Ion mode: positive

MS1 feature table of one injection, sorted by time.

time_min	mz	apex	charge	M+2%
0.07	157.049	6.1e0	-	-
0.08	135.952	7.1e0	-	-
0.08	115.938	3.0e0	-	-
0.09	137.069	3.0e0	-	-
0.13	267.069	3.0e0	-	-
0.14	113.965	5.4e1	-	-
0.14	145.928	2.8e1	-	-
0.15	130.971	4.9e1	-	-
0.15	112.958	1.0e1	-	-
0.16	184.970	3.0e0	-	-
0.17	156.993	4.5e0	-	-
0.18	107.948	9.1e0	-	-
0.18	153.138	2.0e0	-	-
0.19	143.962	1.6e1	-	-
0.19	112.979	5.1e0	-	-
0.19	151.962	4.1e0	-	-
0.19	185.916	2.0e0	-	-
0.19	149.954	9.1e0	-	-
0.19	102.090	7.1e0	-	-
0.21	117.938	2.5e1	-	-
0.21	118.945	9.1e0	-	-
0.21	115.089	3.0e0	-	-
0.22	139.024	1.0e1	-	-
0.22	111.965	4.1e0	-	-
0.23	183.959	4.1e0	-	-
0.25	149.957	1.2e1	-	-
0.25	145.921	1.1e1	-	-
0.25	159.978	9.8e0	-	-
0.25	155.004	6.1e0	-	-
0.25	117.943	2.4e1	-	-
0.25	105.968	5.1e0	-	-
0.26	128.956	4.5e1	-	-
0.27	201.009	2.0e0	-	-
0.30	114.080	1.2e1	-	-
0.35	245.856	2.0e0	-	-
0.36	139.024	1.0e1	-	-
0.36	139.955	6.1e0	-	-
0.37	114.074	1.1e1	-	-
0.37	263.851	4.1e0	-	-
0.38	116.967	3.0e0	-	-
0.39	114.968	1.1e1	-	-
0.39	453.801	3.0e0	-	-
0.41	102.090	8.1e0	-	-
0.41	118.939	6.5e0	-	-
0.42	118.944	1.0e1	-	-
0.43	149.044	8.0e0	-	-
0.43	126.945	4.1e0	-	-
0.44	142.962	1.4e1	-	-
0.44	163.101	9.1e0	-	-
0.44	155.001	8.1e0	-	-
0.45	117.940	2.2e1	-	-
0.46	107.954	1.4e1	-	-
0.46	128.023	5.1e0	-	-
0.46	115.956	4.1e0	-	-
0.47	139.022	9.5e0	-	-
0.47	111.035	5.9e0	-	-
0.48	103.961	3.0e0	-	-
0.49	158.966	6.6e1	1	-
0.49	155.001	8.1e0	-	-
0.49	223.079	5.2e0	-	-
0.50	133.933	3.0e0	-	-
0.51	125.967	5.1e0	-	-
0.52	186.965	2.9e1	-	-
0.52	187.958	4.1e0	-	-
0.52	276.918	2.0e0	-	-
0.53	145.935	2.4e1	-	-
0.53	102.095	1.1e1	-	-
0.53	185.987	4.1e0	-	-
0.54	135.954	1.3e1	-	-
0.57	117.935	1.7e1	-	-
0.57	114.976	1.1e1	-	-
0.57	193.923	4.1e0	-	-
0.57	109.974	2.0e0	-	-
0.58	115.968	6.3e0	-	-
0.58	108.968	2.0e0	-	-
0.59	114.071	1.0e1	-	-
0.59	203.028	3.0e0	-	-
0.61	139.964	6.1e0	-	-
0.63	149.956	7.1e0	-	-
0.65	102.087	6.1e0	-	-
0.68	146.171	3.9e1	-	-
0.69	599.796	1.9e1	-	-
0.70	411.925	1.1e2	-	-
0.70	269.956	1.1e2	-	-
0.70	756.866	7.5e1	-	-
0.70	556.864	7.5e1	-	-
0.70	133.002	6.1e1	-	-
0.71	528.890	8.8e1	-	-
0.71	123.044	5.8e1	-	-
0.71	703.791	5.0e1	-	-
0.71	130.024	5.0e1	-	-
0.71	152.042	4.1e1	-	-
0.71	540.882	2.3e1	-	-
0.72	112.971	1.2e2	-	-
0.72	296.945	9.2e1	-	-
0.72	755.848	8.9e1	-	-
0.72	256.947	7.2e1	-	-
0.72	226.996	6.4e1	-	-
0.72	870.832	5.9e1	-	-
0.72	105.008	5.1e1	-	-
0.72	783.840	4.6e1	-	-
0.72	110.267	3.6e1	-	-
0.72	149.954	2.3e1	-	-
0.73	112.969	1.0e2	-	-
0.73	646.859	4.6e1	-	-
0.73	265.939	3.7e1	-	-
0.74	615.878	6.2e1	-	-
0.74	105.004	4.8e1	-	-
0.74	637.823	3.5e1	-	-
0.85	120.069	6.9e1	-	-
0.85	149.071	9.8e1	-	-
0.86	177.074	4.1e1	-	-
0.86	118.088	3.8e1	-	-
0.92	111.045	6.3e1	-	-
0.93	109.031	8.3e1	-	-
0.93	115.042	3.9e1	-	-
0.94	279.048	1.1e2	-	-
0.94	783.226	9.8e1	-	-
0.94	448.175	8.2e1	-	-
0.94	360.159	8.1e1	-	-
0.94	885.250	7.9e1	-	-
0.94	643.170	6.9e1	-	-
0.94	514.136	6.5e1	-	-
0.94	1038.858	3.3e1	-	-
0.95	576.101	5.4e1	-	-
0.95	1741.959	3.4e1	-	-
0.96	1543.321	9.9e1	1	47
0.96	739.156	7.2e1	-	-
0.96	1201.262	1.1e2	-	-
0.97	777.127	3.2e1	-	-
0.97	1240.307	2.1e1	-	-
0.98	861.134	5.7e1	-	-
0.98	807.201	3.2e1	-	-
0.98	1204.279	1.9e1	-	-
0.99	1239.194	5.8e1	-	-
0.99	1445.260	1.4e1	-	-
1.00	624.080	3.4e1	-	-
1.00	911.250	3.4e1	-	-
1.01	569.118	6.2e1	-	-
1.01	463.066	3.8e1	-	-
1.01	1139.253	4.3e1	-	-
1.03	325.116	8.1e1	-	-
1.03	123.050	4.5e1	-	-
1.03	519.006	4.4e1	-	-
1.03	807.190	2.3e1	-	-
1.04	261.047	4.7e1	-	-
1.05	396.043	8.1e1	-	-
1.05	576.108	6.7e1	-	-
1.05	134.046	6.1e1	-	-
1.06	738.161	8.2e1	-	-
1.06	543.123	4.8e1	-	-
1.06	499.119	3.4e1	-	-
1.08	129.020	1.3e1	-	-
1.09	463.075	3.9e1	-	-
1.09	105.107	1.3e1	-	-
1.10	247.051	5.4e1	-	-
1.10	102.057	1.8e1	-	-
1.10	141.960	1.4e1	-	-
1.11	397.046	2.6e1	-	-
1.11	106.052	2.0e1	-	-
1.11	487.039	1.4e1	-	-
1.12	477.189	1.1e1	-	-
1.13	396.037	6.3e1	-	-
1.13	147.077	6.0e1	-	-
1.13	518.020	1.1e1	-	-
1.13	101.030	9.1e0	-	-
1.16	456.037	1.6e1	-	-
1.16	124.037	8.1e0	-	-
1.17	242.999	5.6e1	-	-
1.17	489.201	2.9e1	-	-
1.18	123.050	5.5e1	-	-
1.18	147.082	6.2e1	-	-
1.18	139.044	5.2e1	-	-
1.18	111.046	2.4e1	-	-
1.19	543.142	9.4e1	-	-
1.19	139.037	4.9e1	-	-
1.19	397.036	2.4e1	-	-
1.19	293.074	1.7e1	-	-
1.19	545.134	1.2e1	-	-
1.19	501.030	7.1e0	-	-
1.20	543.131	9.2e1	-	-
1.20	115.048	2.4e1	-	-
1.21	524.194	1.4e1	-	-
1.23	348.081	2.0e1	-	-
1.23	189.045	2.2e1	-	-
1.23	166.054	8.1e0	-	-
1.24	115.042	2.4e1	-	-
1.24	143.039	1.9e1	-	-
1.25	494.012	1.3e1	-	-
1.25	111.009	1.1e1	-	-
1.25	104.061	9.1e0	-	-
1.26	396.046	5.9e1	-	-
1.26	247.047	3.1e1	-	-
1.27	154.991	4.1e0	-	-
1.28	275.999	6.3e1	-	-
1.28	158.968	2.1e1	-	-
1.28	113.965	1.7e1	-	-
1.29	515.117	1.7e1	-	-
1.29	265.011	1.5e1	-	-
1.29	602.082	1.2e1	-	-
